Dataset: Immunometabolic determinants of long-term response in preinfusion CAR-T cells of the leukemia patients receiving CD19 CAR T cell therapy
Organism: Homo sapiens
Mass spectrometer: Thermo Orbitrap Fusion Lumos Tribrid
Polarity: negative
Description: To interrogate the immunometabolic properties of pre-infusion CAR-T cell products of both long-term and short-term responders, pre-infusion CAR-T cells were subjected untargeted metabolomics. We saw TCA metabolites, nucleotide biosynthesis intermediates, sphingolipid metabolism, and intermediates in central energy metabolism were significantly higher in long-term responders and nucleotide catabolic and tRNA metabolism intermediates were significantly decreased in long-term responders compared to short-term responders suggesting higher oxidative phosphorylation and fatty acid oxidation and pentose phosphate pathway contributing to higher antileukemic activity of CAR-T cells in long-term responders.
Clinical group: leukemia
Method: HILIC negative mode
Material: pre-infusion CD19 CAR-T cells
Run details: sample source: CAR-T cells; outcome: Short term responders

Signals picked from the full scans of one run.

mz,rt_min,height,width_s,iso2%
352.8509,9.65,3.4e4,13,-
85.0044,9.68,2.9e5,8,-
95.0251,9.68,1.4e5,5,-
91.0302,9.68,1.4e5,4,-
98.9739,9.68,3.1e4,9,-
434.8521,9.69,3.5e4,4,-
119.0170,9.70,2.2e5,47,-
154.9474,9.70,1.0e5,67,-
115.0401,9.70,2.2e5,29,-
298.9190,9.70,7.6e4,24,-
202.4749,9.70,7.2e4,14,-
202.1024,9.70,6.3e4,18,-
173.9576,9.70,4.6e4,62,-
276.9370,9.71,1.7e5,20,-
314.8931,9.71,5.8e4,16,-
338.9887,9.71,5.1e4,43,-
258.9264,9.72,8.8e4,20,-
224.9891,9.72,5.6e4,72,-
116.0255,9.73,1.9e5,10,-
201.0348,9.73,3.7e4,7,-
78.9612,9.73,3.7e4,4,-
380.9094,9.73,3.3e4,16,-
178.9602,9.74,2.8e5,19,-
260.9631,9.74,2.4e5,23,-
201.6863,9.74,6.8e4,4,-
240.9788,9.74,5.2e4,21,-
359.0148,9.74,5.2e4,18,-
336.9502,9.74,4.2e4,18,-
210.9311,9.74,3.3e4,20,-
283.0285,9.75,2.6e5,20,-
254.9484,9.75,2.4e5,18,-
124.1220,9.75,2.1e5,8,-
196.9948,9.75,9.0e4,57,-
208.9344,9.75,7.9e4,19,-
187.0100,9.75,7.6e4,18,-
280.9083,9.75,5.3e4,25,-
156.9983,9.75,3.9e4,62,-
292.9039,9.75,3.5e4,16,-
320.9717,9.76,1.3e5,14,-
220.9707,9.76,7.3e4,20,-
352.9218,9.76,3.9e4,25,-
365.0314,9.76,3.4e4,21,-
322.9694,9.76,3.1e4,12,-
345.0349,9.76,3.1e4,9,-
202.0580,9.77,1.1e5,13,-
201.3520,9.77,4.8e4,6,-
278.9856,9.77,4.2e4,27,-
159.0151,9.77,3.5e4,17,-
204.0259,9.77,3.4e4,18,-
239.9823,9.78,5.0e4,18,-
199.0107,9.78,4.9e4,13,-
256.9457,9.78,3.5e4,21,-
262.9606,9.78,3.4e4,20,-
379.0039,9.78,1.3e5,13,-
343.0371,9.78,1.2e5,13,-
255.9487,9.78,4.9e4,18,-
180.9578,9.78,4.0e4,16,-
321.9731,9.78,3.4e4,11,-
88.0040,9.79,2.4e5,12,-
124.1220,9.79,2.1e5,6,-
236.9922,9.79,1.0e5,17,-
285.0260,9.79,3.2e4,20,-
111.0201,9.80,3.2e5,18,-
85.0044,9.80,2.6e5,5,-
121.0296,9.80,1.9e5,5,-
91.0302,9.80,1.4e5,10,-
128.0354,9.81,1.9e5,6,-
95.0251,9.81,1.5e5,7,-
374.9871,9.81,3.8e4,16,-
390.8782,9.81,3.3e4,12,-
96.9602,9.82,9.3e4,36,-
203.0289,9.82,6.8e4,21,-
410.9539,9.82,5.4e4,27,40
202.0643,9.83,3.3e5,51,-
129.0558,9.83,1.6e5,14,-
202.4722,9.83,7.3e4,3,-
184.0103,9.83,6.4e4,17,-
342.9663,9.83,5.5e4,27,-
381.0019,9.83,4.3e4,13,-
402.9749,9.83,3.8e4,17,-
314.9153,9.83,3.3e4,16,-
358.9277,9.84,3.7e4,11,-
202.0451,9.86,4.3e4,11,-
121.0296,9.87,2.0e5,10,-
85.0044,9.88,2.4e5,3,-
73.0295,9.89,2.0e5,16,-
231.9784,9.89,1.1e5,100,-
124.1220,9.91,2.1e5,8,-
350.9327,9.91,4.0e4,25,-
115.0401,9.92,1.9e5,4,-
85.0044,9.94,2.6e5,14,-
88.0040,9.94,2.5e5,16,-
128.0354,9.94,2.0e5,8,-
115.0401,9.95,2.0e5,11,-
91.0302,9.96,1.4e5,5,-
202.0931,9.98,1.5e5,14,-
201.6857,9.98,5.3e4,4,-
96.9729,9.98,4.7e4,4,-
129.0558,9.99,1.6e5,4,-
128.0354,10.00,1.7e5,3,-
202.8093,10.01,3.5e4,18,-
124.1219,10.04,2.1e5,5,-
111.0201,10.04,3.2e5,8,-
129.0558,10.05,1.6e5,12,-
122.0248,10.06,1.2e5,192,-
236.9712,10.07,1.2e5,127,-
210.9098,10.08,3.2e5,118,-
179.0381,10.09,6.7e4,31,-
124.1219,10.10,2.1e5,7,-
202.4731,10.11,5.0e4,12,-
100.0040,10.14,1.2e5,3,-
111.0088,10.14,1.9e5,61,-
115.0401,10.17,1.9e5,11,-
88.0040,10.19,2.3e5,4,-
91.0302,10.19,1.6e5,15,-
109.0408,10.19,1.2e5,39,-
270.8476,10.19,3.2e4,50,-
111.0200,10.20,3.4e5,7,-
85.0043,10.20,2.4e5,6,-
87.0088,10.20,2.1e5,41,-
202.0468,10.21,3.6e4,5,-
286.8983,10.22,3.4e4,90,-
124.1219,10.23,2.0e5,6,-
202.0487,10.25,4.2e4,7,-
121.0295,10.27,1.9e5,5,-
111.0200,10.28,3.3e5,5,-
85.0043,10.28,2.3e5,4,-
202.0611,10.28,1.1e5,15,-
269.9426,10.29,3.2e4,50,-
128.0354,10.30,1.9e5,8,-
112.9993,10.31,2.9e5,22,-
94.0299,10.31,1.1e5,86,-
109.0408,10.33,1.3e5,5,-
201.6847,10.33,5.0e4,9,-
100.0040,10.34,1.2e5,17,-
115.0401,10.35,1.9e5,4,-
121.0295,10.35,1.8e5,6,-
243.9311,10.35,5.3e4,55,-
330.8690,10.35,4.4e4,65,-
88.0040,10.36,2.5e5,4,-
124.0404,10.36,1.9e5,66,-
106.0411,10.37,1.5e5,14,-
202.0540,10.39,5.5e4,7,-
202.4748,10.39,4.3e4,6,-
88.0040,10.40,2.3e5,4,-
124.1219,10.40,2.0e5,7,-
115.0401,10.40,2.0e5,7,-
124.0404,10.41,2.2e5,5,-
85.0043,10.42,2.6e5,10,-
234.9757,10.43,3.1e5,129,-
303.9524,10.43,3.2e4,73,-
202.0459,10.48,3.6e4,14,-
124.0404,10.48,2.1e5,4,-
128.0354,10.50,1.9e5,7,-
91.0302,10.51,1.8e5,18,-
208.9208,10.51,7.8e4,84,-
85.0043,10.52,2.7e5,4,-
115.0401,10.52,2.0e5,4,-
201.6822,10.52,3.5e4,5,-
240.9696,10.53,5.1e4,50,-
124.1219,10.54,1.9e5,4,-
247.9562,10.54,5.0e4,20,-
242.9665,10.54,3.0e4,40,-
111.0200,10.56,3.4e5,3,-
202.0897,10.57,1.4e5,3,-
202.0963,10.57,6.7e4,29,-
83.0251,10.58,1.6e5,25,-
85.0043,10.58,2.7e5,3,-
242.9266,10.58,3.7e4,13,-
91.0302,10.59,1.8e5,4,-
88.0040,10.60,2.5e5,10,-
124.0404,10.60,2.3e5,5,-
202.0511,10.60,3.0e4,5,-
91.0302,10.63,1.7e5,2,-
202.0901,10.64,1.9e5,7,-
245.9437,10.66,5.1e4,85,-
124.0404,10.68,2.3e5,7,-
112.0153,10.68,6.7e4,20,-
240.8707,10.68,3.3e4,83,-
112.9993,10.68,2.9e5,25,-
88.0040,10.68,2.6e5,7,-
87.0088,10.69,1.9e5,18,-
91.0302,10.69,1.8e5,4,-
122.0248,10.71,1.4e5,29,-
85.0044,10.72,2.9e5,9,-
83.0251,10.72,2.1e5,5,-
115.0401,10.72,2.0e5,5,-
106.0411,10.73,2.4e5,42,-
202.0305,10.74,5.4e4,12,-
202.0612,10.75,1.2e5,24,-
202.0542,10.75,7.3e4,6,-
202.0485,10.75,4.2e4,7,-
118.0412,10.75,3.6e4,130,-
96.9761,10.76,3.2e4,6,-
124.0405,10.79,2.5e5,4,-
116.0353,10.79,1.5e5,30,-
175.0248,10.79,4.9e4,4,-
201.6834,10.80,3.4e4,14,-
88.0040,10.81,2.6e5,7,-
202.0931,10.82,8.4e4,19,-
